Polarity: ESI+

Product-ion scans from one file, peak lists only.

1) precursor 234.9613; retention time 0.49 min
234.961 100

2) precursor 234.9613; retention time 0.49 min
59.023 83
74.069 100
125.888 78

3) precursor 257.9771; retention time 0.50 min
257.977 100

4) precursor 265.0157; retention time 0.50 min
265.016 100

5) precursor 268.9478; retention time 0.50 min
268.948 100

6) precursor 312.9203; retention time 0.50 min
312.920 100

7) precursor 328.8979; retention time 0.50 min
328.898 100

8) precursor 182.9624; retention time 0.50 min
182.963 100

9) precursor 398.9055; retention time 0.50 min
398.906 100

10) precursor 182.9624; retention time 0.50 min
68.983 2
73.093 2
84.960 2
98.978 9
113.964 15
116.989 33
126.973 3
134.999 100
141.958 5
144.983 21
153.010 19
154.967 3
162.994 74
172.978 52

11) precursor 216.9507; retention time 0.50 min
216.951 100

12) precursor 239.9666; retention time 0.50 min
239.967 100

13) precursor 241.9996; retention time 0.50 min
242.000 100

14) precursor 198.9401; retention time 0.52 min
198.940 100

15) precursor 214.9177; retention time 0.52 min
214.918 100

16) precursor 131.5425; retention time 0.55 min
131.543 100

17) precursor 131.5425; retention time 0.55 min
56.966 100
57.034 51
60.045 20
82.038 22
93.028 19
98.976 44
122.020 28

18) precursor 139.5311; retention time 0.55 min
139.531 100

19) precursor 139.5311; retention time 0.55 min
72.562 97
96.832 67
96.839 100
98.976 47
102.325 39
129.432 33

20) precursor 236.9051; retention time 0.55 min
236.905 100

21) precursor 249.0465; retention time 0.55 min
249.047 100

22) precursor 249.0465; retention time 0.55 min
101.009 2
129.003 2
139.024 2
143.019 3
145.035 1
147.014 1
157.035 3
171.014 1
185.029 2
189.024 1
203.040 4
221.051 17
239.061 7
249.046 100

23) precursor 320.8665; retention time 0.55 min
320.867 100

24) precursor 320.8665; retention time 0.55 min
73.337 1
96.833 2
96.839 2
118.596 1
122.925 100
182.347 1
236.905 36

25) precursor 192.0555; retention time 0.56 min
192.056 100

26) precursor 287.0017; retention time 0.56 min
148.061 10
151.035 13
156.042 7
192.056 19
200.045 9
219.027 100
220.030 7
221.024 7
236.905 9
249.037 8
249.048 18
265.024 13
279.048 7
287.002 7

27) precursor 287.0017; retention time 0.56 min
69.034 7
73.076 12
85.029 16
151.906 6
166.959 12
176.935 6
180.974 9
188.034 15
191.039 7
197.038 10
206.045 8
287.001 100

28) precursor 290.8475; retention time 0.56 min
290.848 100

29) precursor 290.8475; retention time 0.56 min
122.925 100
200.045 4
201.047 2
206.886 14
231.133 1

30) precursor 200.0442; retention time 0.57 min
200.044 100

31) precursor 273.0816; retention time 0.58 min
273.082 100

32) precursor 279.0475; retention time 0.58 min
279.047 100

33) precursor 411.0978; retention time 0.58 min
411.098 100

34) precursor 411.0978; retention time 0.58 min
129.003 5
143.019 18
155.019 12
167.019 11
185.030 18
197.029 7
227.039 9
245.051 100
249.045 8
263.061 5
275.061 12
305.072 11
365.093 16
411.098 15

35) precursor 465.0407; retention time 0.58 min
465.041 100

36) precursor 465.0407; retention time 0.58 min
74.096 3
122.925 14
136.940 6
147.129 3
182.937 15
182.973 9
184.048 3
200.983 21
237.858 3
242.957 4
242.994 7
303.016 9
381.080 100
419.036 9

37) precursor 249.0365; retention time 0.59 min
249.036 100

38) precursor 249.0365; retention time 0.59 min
53.064 39
57.021 36
62.034 42
71.948 42
104.951 41
114.865 45
129.003 66
143.019 57
147.014 61
189.025 65
221.050 100

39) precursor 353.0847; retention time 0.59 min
353.085 100

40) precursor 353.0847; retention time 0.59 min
138.095 2
248.180 2
268.983 5
280.228 2
307.087 3
353.085 100

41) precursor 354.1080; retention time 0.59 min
354.108 100

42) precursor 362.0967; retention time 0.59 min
362.097 100

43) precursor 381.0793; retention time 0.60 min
381.079 100

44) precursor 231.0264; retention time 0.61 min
231.026 100

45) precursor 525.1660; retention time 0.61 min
525.166 100

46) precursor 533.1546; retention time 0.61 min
533.155 100

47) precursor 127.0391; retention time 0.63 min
127.039 100

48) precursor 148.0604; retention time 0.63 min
147.065 4
148.060 100

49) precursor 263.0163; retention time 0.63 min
263.016 100

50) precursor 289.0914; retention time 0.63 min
288.087 4
289.091 100

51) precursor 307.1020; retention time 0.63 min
307.102 100

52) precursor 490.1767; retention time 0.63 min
490.177 100

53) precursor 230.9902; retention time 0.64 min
230.990 100

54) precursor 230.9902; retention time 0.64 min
116.071 81
171.077 65
196.061 100
230.990 60

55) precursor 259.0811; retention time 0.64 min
259.081 100

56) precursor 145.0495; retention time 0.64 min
145.049 100

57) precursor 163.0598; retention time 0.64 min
163.060 100

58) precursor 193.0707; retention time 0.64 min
193.071 100

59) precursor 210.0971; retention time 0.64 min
206.102 8
210.097 100

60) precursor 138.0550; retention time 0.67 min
138.055 100
